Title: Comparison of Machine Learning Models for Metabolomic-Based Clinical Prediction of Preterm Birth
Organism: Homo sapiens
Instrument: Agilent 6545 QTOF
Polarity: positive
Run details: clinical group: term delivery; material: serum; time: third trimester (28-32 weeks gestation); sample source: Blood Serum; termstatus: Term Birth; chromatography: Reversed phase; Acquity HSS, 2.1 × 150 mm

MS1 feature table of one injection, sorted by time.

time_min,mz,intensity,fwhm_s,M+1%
7.48,392.728,1.0e3,6,70
7.49,170.083,2.2e3,9,-
7.49,318.075,1.9e3,9,-
7.49,280.187,1.5e3,3,-
7.49,385.182,1.1e3,6,27
7.49,310.200,1.1e3,4,-
7.49,112.990,9.9e2,9,-
7.50,293.135,1.7e3,7,-
7.50,315.177,1.5e3,7,-
7.50,255.156,8.4e2,4,-
7.51,259.129,3.0e3,3,13
7.51,359.202,1.6e3,6,32
7.51,387.233,1.3e3,9,-
7.51,431.259,8.5e2,8,-
7.51,251.124,7.0e3,9,12
7.51,263.161,6.0e3,4,14
7.51,293.171,3.6e3,8,-
7.51,261.145,1.2e3,25,-
7.51,271.151,9.1e2,4,-
7.51,236.134,8.7e2,5,-
7.52,311.145,1.3e3,7,-
7.52,247.128,1.3e3,4,-
7.52,261.169,1.1e3,3,-
7.52,151.148,9.1e2,5,-
7.52,243.158,2.0e3,3,-
7.52,295.186,1.2e3,7,-
7.53,211.131,2.6e3,4,11
7.53,163.112,1.4e3,4,-
7.53,403.229,1.4e3,9,-
7.53,288.253,2.1e3,4,17
7.53,325.125,8.6e2,4,-
7.54,272.257,1.7e3,4,-
7.55,233.106,2.1e3,4,17
7.55,725.463,1.9e3,10,-
7.55,451.287,9.5e2,8,44
7.55,192.174,9.0e2,3,-
7.55,616.370,8.9e2,9,-
7.55,297.147,8.7e2,4,-
7.55,473.301,8.4e2,10,64
7.55,440.265,4.6e3,9,39
7.55,506.305,3.7e3,8,46
7.55,594.357,1.5e3,9,56
7.55,437.788,1.2e3,9,46
7.55,503.827,1.1e3,8,62
7.55,332.205,1.0e3,4,-
7.56,528.318,2.9e3,9,-
7.56,681.437,2.2e3,10,-
7.56,206.151,1.0e3,3,-
7.56,572.343,1.8e3,9,65
7.56,309.144,1.7e3,5,-
7.56,459.801,1.2e3,9,-
7.56,525.840,1.0e3,9,-
7.57,462.279,4.5e3,9,42
7.57,484.292,4.3e3,8,-
7.57,550.331,2.4e3,8,62
7.57,418.754,1.6e3,8,38
7.57,769.490,1.3e3,11,41
7.57,367.210,1.1e3,4,-
7.57,813.515,9.2e2,10,-
7.57,396.239,3.5e3,9,38
7.57,481.814,1.2e3,9,-
7.57,393.187,1.1e3,5,-
7.57,149.023,1.1e3,4,-
7.58,302.213,4.6e3,3,14
7.58,219.135,1.0e3,7,-
7.58,415.775,9.7e2,8,-
7.58,418.252,3.9e3,9,-
7.58,484.793,2.2e3,10,-
7.58,528.819,1.6e3,8,38
7.58,447.255,1.2e3,18,-
7.58,329.156,9.0e2,5,-
7.59,259.093,3.3e3,4,15
7.59,429.274,1.0e3,8,-
7.59,374.226,1.9e3,9,-
7.60,637.411,1.9e3,9,31
7.61,405.249,1.8e3,3,29
7.61,199.132,1.4e3,4,-
7.61,91.054,1.1e3,4,-
7.61,593.385,1.0e3,11,-
7.61,239.124,4.3e3,4,13
7.61,148.562,1.7e3,4,-
7.61,139.111,9.1e2,7,-
7.62,136.059,1.1e3,4,-
7.62,301.140,4.2e3,4,14
7.62,397.181,1.4e3,7,-
7.62,304.283,1.4e3,5,-
7.63,549.358,8.7e2,9,-
7.63,132.003,2.6e3,86,-
7.63,89.507,2.5e3,122,-
7.63,288.289,2.3e3,4,-
7.63,281.135,1.5e3,7,-
7.63,185.153,9.7e2,3,-
7.64,409.218,2.2e3,4,21
7.64,172.169,1.2e3,4,-
7.64,469.268,9.1e2,10,-
7.65,505.333,6.0e3,7,23
7.65,335.182,2.9e3,4,17
7.65,147.030,1.1e3,132,-
7.65,491.281,1.0e3,15,45
7.66,244.262,1.5e3,4,-
7.66,133.557,1.5e3,4,-
7.66,345.202,1.5e3,5,28
7.66,231.096,1.1e3,4,-
7.67,286.143,3.9e3,3,23
7.68,329.133,1.5e3,4,-
7.69,267.158,5.4e3,4,16
7.69,182.575,5.0e3,4,22
7.69,98.096,2.9e3,4,-
7.69,203.088,1.0e3,3,-
7.69,315.215,4.8e3,7,21
7.71,365.276,3.9e3,3,21
7.71,240.232,3.2e3,3,16
7.71,289.140,2.8e3,4,18
7.71,181.122,1.5e3,4,-
7.71,228.195,6.4e3,8,-
7.71,203.104,2.3e3,4,-
7.72,279.156,2.5e3,8,19
7.72,268.188,2.2e3,8,-
7.72,288.645,1.1e3,3,-
7.72,411.197,8.8e2,5,-
7.72,541.272,8.7e2,3,-
7.72,519.292,1.7e3,4,26
7.72,297.130,1.4e3,7,-
7.73,231.062,2.2e3,4,17
7.73,163.038,9.1e2,4,-
7.73,229.199,8.7e2,7,-
7.73,383.202,9.4e2,14,-
7.74,237.145,2.1e3,9,12
7.74,471.218,1.2e3,4,-
7.75,271.189,5.9e3,3,15
7.75,289.200,5.8e3,3,12
7.75,208.133,3.3e3,4,16
7.75,333.164,1.5e3,5,-
7.75,423.196,1.4e3,12,27
7.75,164.077,1.1e3,4,-
7.75,355.171,8.5e2,7,-
7.76,184.591,1.7e3,4,28
7.76,287.172,8.7e2,3,-
7.76,277.140,2.9e3,10,-
7.76,180.101,8.9e2,4,-
7.77,331.150,1.0e3,5,-
7.78,329.194,1.2e3,4,-
7.78,347.145,8.7e2,4,-
7.79,255.167,5.5e3,4,14
7.79,101.950,1.5e3,119,-
7.82,244.263,1.5e3,4,-
7.82,344.278,1.5e3,3,21
7.82,172.169,2.6e3,4,12
7.82,214.252,8.5e2,8,-
7.83,313.161,2.8e3,4,17
7.83,339.176,1.4e3,5,-
7.83,255.065,1.2e3,4,-
7.84,281.171,1.8e3,13,-
7.85,304.283,5.1e3,4,16
7.85,180.136,2.8e3,4,-
7.85,623.390,1.8e3,12,-
7.86,250.114,2.0e3,4,29
7.86,247.166,1.7e3,4,-
7.86,393.187,1.6e3,5,26
7.86,253.176,1.5e3,3,-
7.86,443.262,1.3e3,4,27
7.87,251.124,2.5e3,6,-
7.87,461.272,1.2e3,4,-
7.87,178.158,1.0e3,4,-
7.87,667.418,9.7e2,12,-
7.87,601.365,1.8e3,9,-
7.88,411.197,4.9e3,4,15
7.88,535.339,4.5e3,11,-
7.88,557.338,2.5e3,10,23
7.88,209.114,1.0e3,11,-
7.88,214.085,8.8e2,3,-
7.88,68.993,1.9e3,121,-
7.88,397.182,1.3e3,4,21
7.88,200.164,9.7e2,4,-
7.88,257.173,9.2e2,5,-
7.89,337.161,1.3e3,4,-
7.89,293.135,1.0e3,9,-
7.89,61.007,8.5e2,29,-
7.89,535.827,1.5e3,10,-
7.89,536.342,9.7e2,11,-
7.89,601.866,9.3e2,9,45
7.90,219.148,1.3e3,4,-
7.90,579.853,1.2e3,9,-
7.90,322.200,1.8e3,3,22
7.90,491.801,1.6e3,11,-
7.90,557.840,1.4e3,10,-
7.90,241.131,1.3e3,4,24
7.90,488.822,1.1e3,10,-
7.90,439.192,9.3e2,10,-
7.91,579.363,2.9e3,11,-
7.91,486.361,1.0e3,11,-
7.91,480.307,9.4e2,9,38
7.91,289.139,8.8e2,6,-
7.92,491.314,6.7e3,10,18
7.92,295.150,1.9e3,5,17
7.92,442.335,1.1e3,12,25
7.92,510.834,1.0e3,10,-
7.93,367.171,2.2e3,5,-
7.93,357.166,2.1e3,4,21
7.93,226.120,1.4e3,5,27
